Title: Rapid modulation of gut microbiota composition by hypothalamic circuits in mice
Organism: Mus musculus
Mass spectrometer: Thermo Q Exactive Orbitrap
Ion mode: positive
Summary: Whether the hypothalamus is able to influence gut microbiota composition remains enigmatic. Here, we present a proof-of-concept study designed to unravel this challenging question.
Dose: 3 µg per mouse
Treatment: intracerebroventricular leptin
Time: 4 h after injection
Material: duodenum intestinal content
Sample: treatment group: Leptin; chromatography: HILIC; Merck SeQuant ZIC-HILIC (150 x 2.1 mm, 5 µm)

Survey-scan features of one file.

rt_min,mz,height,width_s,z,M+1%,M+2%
28.25,81.0643,6.1e4,182,-,-,-
28.25,84.0440,5.7e4,23,-,-,-
28.25,180.0217,3.3e4,237,-,-,-
28.25,110.5218,3.2e4,109,-,-,-
28.30,79.0291,6.4e5,71,-,-,-
28.30,232.9115,1.2e5,176,-,-,-
28.30,211.9518,5.7e4,154,-,-,-
28.35,137.0457,7.9e5,77,-,-,-
28.35,108.0681,6.0e5,13,-,-,-
28.35,61.0399,3.1e5,26,-,-,-
28.35,136.0617,3.0e5,398,1,7,-
28.35,247.8467,4.4e4,179,-,-,-
28.35,110.0600,3.8e4,36,-,-,-
28.35,205.0970,3.3e4,58,-,-,-
28.41,82.0481,8.7e5,16,-,-,-
28.41,94.0525,5.4e5,19,-,-,-
28.41,76.0393,4.7e5,19,-,-,-
28.41,79.9898,3.6e5,67,-,-,-
28.41,81.0256,6.8e4,128,-,-,-
28.46,116.0705,1.2e6,26,-,-,-
28.46,66.0340,2.6e5,16,-,-,-
28.46,207.8593,3.4e4,118,-,-,-
28.52,130.1590,8.1e5,80,-,-,-
28.52,108.0681,6.4e5,29,-,-,-
28.52,172.9562,3.5e5,173,-,-,-
28.52,230.9147,2.0e5,173,-,-,-
28.52,114.0705,8.5e4,52,-,-,-
28.52,141.9581,7.2e4,54,-,-,-
28.52,95.0636,5.7e4,42,-,-,-
28.62,76.0393,4.6e5,13,-,-,-
28.62,67.0418,4.0e5,35,-,-,-
28.68,74.0965,9.3e5,16,-,-,-
28.68,213.9827,4.2e5,173,-,-,-
28.68,62.0603,2.1e5,190,-,-,-
28.68,114.0621,9.1e4,77,-,-,-
28.68,96.0574,7.1e4,112,-,-,-
28.68,211.9874,3.5e4,115,-,-,-
28.73,215.9792,1.2e5,128,-,-,-
28.73,174.9532,1.1e5,173,-,-,-
28.89,115.0698,5.5e5,16,-,-,-
28.89,96.0637,4.6e5,16,-,-,-
28.89,758.5686,7.2e4,89,-,-,-
28.89,782.5662,3.9e4,80,1,57,-
28.89,110.0599,3.4e4,64,-,-,-
28.89,191.8852,3.2e4,138,-,-,-
28.94,76.0393,4.1e5,29,-,-,-
28.94,110.0200,2.7e5,138,-,-,-
28.94,84.0442,7.1e4,19,-,-,-
28.94,408.3101,4.7e4,138,-,-,-
29.00,116.0705,1.2e6,22,-,-,-
29.00,137.0457,7.2e5,48,-,-,-
29.00,108.0681,6.3e5,45,-,-,-
29.00,83.0407,2.4e5,19,-,-,-
29.00,130.0611,1.2e5,198,-,-,-
29.00,85.0671,1.1e5,128,-,-,-
29.00,83.0691,6.9e4,45,-,-,-
29.05,60.0447,7.3e5,74,-,-,-
29.05,130.1590,7.0e5,35,-,-,-
29.05,94.0525,5.6e5,64,-,-,-
29.05,189.8882,5.9e4,160,-,-,-
29.10,83.0629,7.3e5,35,-,-,-
29.10,83.0399,3.5e5,22,-,-,-
29.15,105.0423,1.5e6,64,-,-,-
29.15,84.0574,9.7e5,48,1,7,-
29.15,102.0913,7.5e5,41,-,-,-
29.15,96.0636,3.9e5,16,-,-,-
29.15,72.0808,2.1e5,80,-,-,-
29.15,130.0499,1.1e5,99,-,-,-
29.15,786.5992,6.8e4,73,-,-,-
29.21,61.0399,3.9e5,64,-,-,-
29.21,67.0418,3.9e5,35,-,-,-
29.21,82.0527,9.0e4,93,-,-,-
29.21,114.0710,8.4e4,32,-,-,-
29.21,369.3509,4.6e4,48,-,-,-
29.26,83.0630,8.4e5,48,-,-,-
29.26,83.0803,3.4e5,38,-,-,-
29.26,83.0408,1.6e5,13,-,-,-
29.26,105.9534,3.8e4,340,-,-,-
29.26,203.8620,3.2e4,93,-,-,-
29.31,83.0645,2.4e5,26,-,-,-
29.37,88.0392,7.6e5,19,-,-,-
29.37,79.0292,5.0e5,29,-,-,-
29.37,96.0637,3.9e5,16,-,-,-
29.37,83.0813,2.5e5,29,-,-,-
29.42,84.0443,7.5e4,74,-,-,-
29.42,83.0704,5.7e4,32,-,-,-
29.42,103.0947,4.2e4,83,-,-,-
29.42,61.0480,3.2e4,106,-,-,-
29.47,79.9898,3.2e5,19,-,-,-
29.47,83.0401,2.6e5,35,-,-,-
29.47,98.0713,6.2e4,16,-,-,-
29.47,83.0724,5.8e4,16,-,-,-
29.47,83.0739,5.0e4,16,-,-,-
29.47,112.0869,4.3e4,54,-,-,-
29.53,114.0702,8.4e4,58,-,-,-
29.53,759.5703,3.2e4,86,-,-,-
29.58,88.0392,7.3e5,13,-,-,-
29.58,76.0393,3.8e5,16,-,-,-
29.58,83.0803,2.7e5,29,-,-,-
29.63,83.0799,1.5e5,19,-,-,-
29.69,105.0424,9.5e5,16,-,-,-
29.74,116.0706,1.3e6,42,-,-,-
29.74,84.0574,6.1e5,52,-,-,-
29.79,105.0423,1.2e6,32,-,-,-
29.79,137.0458,6.7e5,58,-,-,-
29.79,72.0808,1.9e5,19,-,-,-
29.85,108.0682,6.8e5,42,-,-,-
29.90,60.0810,1.4e5,77,-,-,-
29.95,94.0525,4.4e5,26,-,-,-
30.01,72.0808,2.0e5,16,-,-,-
30.06,105.0425,7.1e5,22,-,-,-
30.06,115.0699,3.2e5,13,-,-,-
30.11,76.0393,4.1e5,26,-,-,-
30.11,79.9898,3.1e5,19,-,-,-
30.11,66.0340,1.8e5,29,-,-,-
30.17,82.0526,7.1e4,13,-,-,-
30.28,116.0705,1.3e6,26,-,-,-
30.28,88.0393,8.8e5,58,-,-,-
30.28,130.1590,7.7e5,58,-,-,-
30.28,76.0393,3.5e5,19,-,-,-
30.28,72.0808,2.0e5,52,-,-,-
30.28,114.0700,6.6e4,110,-,-,-
30.33,94.0525,4.9e5,19,-,-,-
30.38,105.0424,9.7e5,16,-,-,-
30.49,84.0807,1.2e6,16,-,-,-
30.49,82.0526,7.2e4,19,-,-,-
30.55,116.0705,1.3e6,16,-,-,-
30.55,74.0964,8.1e5,13,-,-,-
30.55,137.0459,5.2e5,23,-,-,-
30.55,83.0630,4.3e5,42,-,-,-
30.55,114.0707,6.9e4,16,-,-,-
30.71,84.0807,1.2e6,19,-,-,-
30.71,137.0457,6.3e5,23,-,-,-
30.71,84.0574,5.3e5,39,-,-,-
30.71,88.0756,4.9e5,23,-,-,-
30.71,79.9898,3.7e5,32,-,-,-
30.76,105.0424,9.5e5,19,-,-,-
30.76,76.0393,3.5e5,36,-,-,-
30.76,66.0340,1.7e5,42,-,-,-
30.76,82.0526,7.4e4,16,-,-,-
30.76,96.0573,6.2e4,42,-,-,-
30.81,83.0806,1.5e5,26,-,-,-
30.81,81.0647,4.1e4,36,-,-,-
30.98,82.0526,6.8e4,23,-,-,-
31.03,83.0405,1.5e5,26,-,-,-
31.09,61.0399,1.5e5,16,-,-,-
31.14,105.0424,9.2e5,20,-,-,-
31.14,94.0525,4.5e5,26,-,-,-
31.14,84.0442,8.9e4,48,-,-,-
31.14,114.0622,7.1e4,78,-,-,-
31.19,84.0807,1.2e6,42,-,-,-
31.19,88.0392,9.7e5,26,-,-,-
31.19,108.0681,6.4e5,58,-,-,-
31.19,84.0575,4.9e5,16,-,-,-
31.19,79.9898,3.8e5,29,-,-,-
31.19,67.0418,3.1e5,55,-,-,-
31.30,74.0964,8.7e5,62,-,-,-
31.30,60.0447,3.6e5,39,-,-,-
31.35,82.0526,8.6e4,20,-,-,-
31.41,60.0447,3.1e5,19,-,-,-
31.52,96.0637,4.4e5,65,-,-,-
31.52,83.0398,1.6e5,23,-,-,-
31.52,84.0442,8.4e4,23,-,-,-
31.62,94.0525,4.5e5,58,-,-,-
31.62,76.0393,3.5e5,62,-,-,-
31.84,74.0964,8.1e5,16,-,-,-
31.95,60.0447,3.4e5,20,-,-,-
32.00,83.0578,4.5e5,58,-,-,-
32.00,79.9898,3.6e5,49,-,-,-
32.00,66.0340,1.7e5,78,-,-,-
32.00,61.0399,1.6e5,26,-,-,-
32.00,81.0424,1.2e5,78,-,-,-
32.06,88.0392,9.6e5,49,-,-,-
32.06,72.0808,2.1e5,65,-,-,-
32.06,84.0443,8.6e4,29,-,-,-
32.06,81.0495,3.2e4,32,-,-,-
32.11,116.0705,1.3e6,55,-,-,-
32.11,84.0807,1.3e6,19,-,-,-
32.11,146.9803,1.1e6,427,-,-,-
32.11,74.0964,8.5e5,16,-,-,-
32.17,82.0480,7.0e5,16,-,-,-
32.17,137.0457,6.4e5,104,-,-,-
32.17,88.0756,5.1e5,87,-,-,-
32.17,60.0447,3.5e5,26,-,-,-
32.17,67.0418,2.9e5,23,-,-,-
32.17,60.0810,1.4e5,136,-,-,-
32.22,105.0424,9.9e5,23,-,-,-
32.22,96.0574,6.1e4,58,-,-,-
32.33,62.0603,1.2e5,29,-,-,-
32.38,67.0418,3.0e5,52,-,-,-
32.59,79.9897,3.5e5,26,-,-,-
32.59,83.0803,1.6e5,29,-,-,-
32.65,84.0807,1.2e6,16,-,-,-
32.65,88.0756,4.8e5,16,-,-,-
32.70,146.9802,1.3e6,36,-,-,-
32.70,74.0964,8.8e5,19,-,-,-
32.70,76.0393,3.1e5,29,-,-,-
32.76,84.0578,3.6e5,16,-,-,-
32.76,60.0447,3.2e5,23,-,-,-
32.81,88.0756,4.6e5,13,-,-,-
32.87,82.0482,6.4e5,16,-,-,-
